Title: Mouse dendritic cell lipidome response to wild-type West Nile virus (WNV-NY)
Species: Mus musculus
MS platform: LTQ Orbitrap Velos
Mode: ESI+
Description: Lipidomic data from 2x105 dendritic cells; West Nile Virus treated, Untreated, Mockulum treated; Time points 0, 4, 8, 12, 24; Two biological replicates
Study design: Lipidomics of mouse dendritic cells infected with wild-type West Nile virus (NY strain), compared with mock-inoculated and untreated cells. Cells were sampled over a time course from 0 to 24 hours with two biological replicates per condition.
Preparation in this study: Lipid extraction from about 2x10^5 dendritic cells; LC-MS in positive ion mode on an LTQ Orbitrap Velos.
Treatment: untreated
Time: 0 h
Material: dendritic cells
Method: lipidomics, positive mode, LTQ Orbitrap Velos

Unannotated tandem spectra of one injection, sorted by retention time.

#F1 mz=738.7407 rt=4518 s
major (above 50% of base peak) | 353.3632 423.4218 451.4513 479.5141
moderate (10-50%) | 297.2485 311.3141 325.3064 339.3398 367.3771 437.4821 493.4926 507.5612 720.7251 721.7356
minor (below 10%) | 269.1671 521.5299 535.7063 611.4921

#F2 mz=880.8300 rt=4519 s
major (above 50% of base peak) | 579.6017 607.6626
moderate (10-50%) | 578.6276 580.6741 581.7032 606.6510
minor (below 10%) | 452.5175 481.6529 551.6013 552.7230 577.6442 593.6984 605.5944 608.7367 609.6425 635.6877 862.8341 863.8911

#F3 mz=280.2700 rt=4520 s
major (above 50% of base peak) | 263.2397 280.2666
moderate (10-50%) | 245.2291
minor (below 10%) | 95.0866 109.1024 114.0926 123.1181 128.1083 135.1182 137.1339 142.1242 147.1183 149.1340 151.1498 156.1400 165.1655 179.1813 184.1713

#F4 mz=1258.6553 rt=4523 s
major (above 50% of base peak) | 1172.6141 1240.5536
moderate (10-50%) | 607.6763 634.6045 647.7344 701.9901 779.6169 826.8925 876.0349 892.0376 1128.3394 1148.1875 1160.3788 1200.4816 1208.1400 1229.4624
minor (below 10%) | 483.9868 1203.0081

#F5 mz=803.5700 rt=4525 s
major (above 50% of base peak) | 219.1676 220.2548 786.0957
moderate (10-50%) | 221.1746 709.2931 730.6411 785.0112 786.7754
minor (below 10%) | 203.1579 204.2334 407.4557 549.5286 551.2466 729.1190 731.7498 744.7549 768.9384 773.7587

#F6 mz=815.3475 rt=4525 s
major (above 50% of base peak) | 184.0752
moderate (10-50%) | 116.9692 195.0381
minor (below 10%) | 95.0868 97.1024 109.1022 123.1176 125.0010 150.1117 154.1318 185.0799 218.1846 219.1771 247.0982 303.7072 406.4895 578.1170 675.0466

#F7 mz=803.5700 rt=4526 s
major (above 50% of base peak) | 219.1384 220.1436 785.8767
moderate (10-50%) | 221.1525 730.6068 784.7131 786.5984
minor (below 10%) | 203.1290 204.1850 366.3759 561.4789 709.2539 710.2965 729.6907 747.5225 750.7396 766.9988 787.1989

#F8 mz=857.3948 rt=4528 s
major (above 50% of base peak) | 839.9022
moderate (10-50%) | 801.9977 822.0455 827.8082 838.9724 840.8477
minor (below 10%) | 195.0871 353.2289 379.4294 380.4426 464.6562 479.5242 605.5066 673.8695 784.8993 785.8618 786.9674 799.8105

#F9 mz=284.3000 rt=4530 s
major (above 50% of base peak) | 267.2791
moderate (10-50%) | 248.2221 249.2406 266.2543
minor (below 10%) | 97.1191 109.1249 114.0940 123.1368 130.1663 135.1745 139.1075 150.1273 158.2063 178.1846 185.1984 186.1953 213.1787 214.2524

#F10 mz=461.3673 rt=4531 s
major (above 50% of base peak) | 141.0957 155.0749 289.1205 303.1590 307.1951
moderate (10-50%) | 85.0953 99.1307 149.0399 321.2179 443.3811
minor (below 10%) | 83.1093 113.0837 288.1731 389.4780 401.2877 403.2179 433.3934 444.3037

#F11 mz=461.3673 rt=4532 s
major (above 50% of base peak) | 141.0502 155.0646 289.0940 303.0761
moderate (10-50%) | 85.0952 99.0872 149.0262 307.1611 321.1519 443.4018
minor (below 10%) | 113.1392 166.9946 289.8647 419.2461 425.2710 433.5006 444.2692 461.3654

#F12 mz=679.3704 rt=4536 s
major (above 50% of base peak) | 661.8254 662.6366
moderate (10-50%) | 333.3428 525.6035 597.5757 607.6981 623.4745 661.0082 670.8137
minor (below 10%) | 310.2377 335.3891 367.4218 479.1681 509.6776 541.4052 543.6636 594.5050 666.3243
